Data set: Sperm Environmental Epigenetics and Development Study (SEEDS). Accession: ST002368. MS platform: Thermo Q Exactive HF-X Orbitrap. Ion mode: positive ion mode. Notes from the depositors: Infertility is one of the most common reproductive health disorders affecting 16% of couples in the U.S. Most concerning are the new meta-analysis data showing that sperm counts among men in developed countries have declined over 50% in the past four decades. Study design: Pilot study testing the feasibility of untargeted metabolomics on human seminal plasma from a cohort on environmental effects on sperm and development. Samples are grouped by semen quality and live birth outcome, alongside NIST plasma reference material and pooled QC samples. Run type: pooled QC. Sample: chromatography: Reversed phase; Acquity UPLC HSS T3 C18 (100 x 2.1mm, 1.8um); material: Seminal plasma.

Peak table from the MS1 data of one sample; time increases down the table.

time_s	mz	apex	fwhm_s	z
493	516.2959	2.1e7	6	-
493	118.9790	1.3e7	30	-
493	717.1175	3.2e6	6	-
493	716.8667	2.5e6	6	1
493	700.6450	8.1e5	8	-
494	514.2803	1.6e7	6	1
494	408.2347	1.5e7	5	-
496	461.3010	1.8e6	5	-
497	118.1226	1.9e7	16	-
497	166.9849	1.5e7	16	-
497	497.2858	2.9e6	9	-
497	783.1435	2.1e6	6	-
497	482.5297	1.0e6	30	-
499	134.1176	1.0e7	286	-
499	634.8257	2.8e6	9	-
499	634.5756	2.5e6	6	-
499	222.5756	2.0e6	9	2
499	174.0288	1.8e6	235	-
499	237.1096	1.3e6	8	-
500	374.1708	1.8e7	9	1
500	396.1527	1.4e7	9	1
500	151.0053	1.1e7	22	-
500	319.1513	1.0e7	6	-
500	286.2010	1.0e7	8	-
500	279.1588	9.6e6	6	-
500	116.0706	4.7e6	13	-
500	261.1483	4.1e6	8	-
500	420.2741	3.6e6	6	1
500	482.2767	1.6e6	6	-
502	166.9848	1.4e7	6	-
502	289.1795	1.2e7	6	-
502	325.2006	1.0e7	6	-
502	307.1900	7.4e6	6	-
502	409.2194	4.8e6	6	-
502	435.2852	2.0e6	6	-
502	665.0731	1.6e6	6	-
502	333.2057	1.5e6	6	-
502	369.2269	1.2e6	13	-
502	452.2642	1.2e6	6	-
502	665.3248	9.9e5	6	-
504	118.1226	1.9e7	6	-
504	269.1469	4.7e6	8	-
504	181.0835	2.1e6	8	-
504	223.1303	1.0e6	9	-
504	209.1147	8.5e5	9	-
505	185.1149	3.4e6	11	-
505	172.1331	2.0e6	6	-
505	215.1389	2.0e6	6	-
505	154.1226	1.3e6	9	-
507	482.7807	1.3e6	8	-
508	514.2799	7.6e6	6	1
508	103.0754	4.3e6	164	-
508	733.3437	4.0e6	5	-
508	503.2497	2.2e6	6	-
510	132.9583	1.3e7	14	-
510	195.0992	4.2e6	8	-
510	634.5782	1.7e6	5	-
510	665.5763	1.2e6	25	-
510	181.0288	1.1e6	80	-
512	516.2958	3.6e6	6	-
513	134.1176	1.1e7	8	-
513	357.1881	4.1e6	10	-
513	245.9852	1.1e6	103	-
513	263.1640	1.1e6	11	-
513	482.0268	9.1e5	6	-
513	158.9641	8.6e5	29	-
515	163.9766	2.1e7	22	1
515	166.9848	1.6e7	11	-
515	118.9791	1.6e7	5	-
515	151.0053	1.2e7	5	-
515	134.9965	8.9e6	43	1
516	376.2481	3.3e6	5	-
516	171.0335	2.5e6	237	-
516	211.1304	1.5e6	5	-
516	413.2068	1.0e6	13	2
518	172.0326	2.4e6	239	-
518	682.7573	1.2e6	10	-
518	682.5563	1.0e6	8	-
518	852.9438	9.6e5	11	-
518	853.1947	8.7e5	16	-
520	118.1226	2.2e7	19	-
520	409.2195	1.2e7	6	-
520	333.2057	4.6e6	6	-
520	140.0683	4.0e6	64	-
520	369.2270	3.9e6	10	-
520	351.2163	3.7e6	10	-
520	422.2899	1.9e6	10	-
520	175.0257	1.8e6	200	-
520	315.1953	1.8e6	8	-
520	239.1252	1.2e6	8	-
523	285.1306	2.0e7	5	-
523	166.9848	1.8e7	8	-
523	132.9583	1.5e7	14	1
523	229.1410	4.8e6	19	1
523	149.0028	1.0e6	55	-
524	173.0288	2.3e7	47	-
524	88.9910	9.0e5	244	-
526	118.1227	2.1e7	6	-
526	163.1329	3.4e6	5	-
526	502.2661	1.3e6	8	-
526	724.6292	1.0e6	11	-
527	185.1149	1.3e7	8	1
529	330.2273	7.4e6	5	-
529	310.2012	2.0e6	10	-
531	360.1752	1.0e7	6	-
531	134.9965	9.0e6	38	-
531	161.0962	2.9e6	10	-
531	405.1882	1.9e6	6	-
531	350.2324	1.9e6	8	-
531	435.2201	1.3e6	10	2
531	365.1942	1.2e6	14	-
531	156.9528	8.5e5	61	-
532	118.1226	2.3e7	21	-
532	98.9842	7.6e6	6	-
532	155.0468	3.2e6	6	-
532	161.0122	2.4e6	114	-
532	301.1620	1.8e6	6	-
532	269.1358	1.6e6	5	-
532	83.0216	1.6e6	33	-
534	163.9766	2.3e7	21	-
534	166.9849	2.1e7	13	-
534	162.9892	3.6e6	138	-
534	337.1695	2.1e6	6	-
534	378.2637	1.9e6	6	-
534	273.1670	1.6e6	16	-
536	163.0390	1.3e6	6	-
537	661.6593	2.4e7	5	-
537	661.4922	2.3e7	5	3
537	661.9933	1.3e7	5	-
537	349.2007	1.2e7	5	1
537	331.1901	8.0e6	6	1
537	232.1619	5.0e6	5	-
537	804.3728	4.4e6	5	1
537	88.1967	3.5e6	5	-
537	801.1787	3.2e6	5	-
537	804.7736	3.0e6	5	-
537	798.1857	2.9e6	5	-
537	662.3275	2.8e6	5	-
537	804.5731	2.7e6	5	-
537	88.2190	2.7e6	5	-
537	804.9739	2.3e6	5	-
537	801.5796	2.2e6	5	-
537	181.0711	1.8e6	21	-
537	805.1741	1.7e6	5	-
537	88.2412	1.6e6	5	-
537	405.1583	1.2e6	11	-
537	991.9867	1.2e6	5	-
539	163.0605	3.0e6	18	-
539	195.0868	2.7e6	18	-
540	233.0784	1.4e7	6	-
540	345.1670	7.7e6	4	-
540	246.1649	7.6e6	4	-
540	223.1304	3.9e6	9	-
540	305.1745	2.9e6	4	-
540	213.1097	2.6e6	8	-
540	149.0598	2.4e6	4	-
540	189.0374	1.9e6	20	-
540	191.1043	1.8e6	9	-
540	257.1357	1.6e6	12	-
540	151.1118	1.0e6	10	-
540	197.0061	8.4e5	113	-
542	409.1896	2.0e7	7	-
542	273.1847	1.1e7	7	-
542	452.3005	9.1e6	4	1
542	456.2413	4.1e6	7	-
542	91.0543	2.7e6	9	-
542	105.0700	2.0e6	6	-
542	117.0699	1.4e6	4	-
542	420.2378	1.2e6	6	-
542	133.1013	1.0e6	7	-
542	193.1213	1.0e6	10	-
542	93.0700	9.8e5	12	-
543	457.2331	1.6e6	10	2
543	516.2957	1.1e6	10	-
545	255.1201	9.7e5	10	-
546	125.0962	1.6e7	6	-
546	157.1224	7.7e6	6	-
546	107.0856	4.4e6	6	-
546	297.0816	2.8e6	6	-
546	83.0855	2.6e6	34	-
546	135.0805	2.4e6	4	-
546	143.1068	2.2e6	6	-
546	101.0962	1.8e6	97	-
547	450.2850	1.2e7	4	1
547	741.3590	8.2e6	9	2
547	741.6097	6.6e6	5	-
547	409.2196	1.8e6	6	-
549	161.0565	1.0e6	101	-
549	88.9684	8.6e5	135	-
550	163.9767	2.2e7	15	-
550	463.3166	2.0e7	5	1
550	166.9849	2.0e7	15	1
550	132.9583	1.7e7	30	-
550	136.9897	5.2e6	200	-
550	155.0295	3.9e6	200	-
550	130.9631	1.1e6	157	-
552	345.1671	1.8e7	6	1
552	118.9791	1.8e7	61	-
552	305.1745	1.1e7	6	-
552	356.2178	1.0e7	5	-
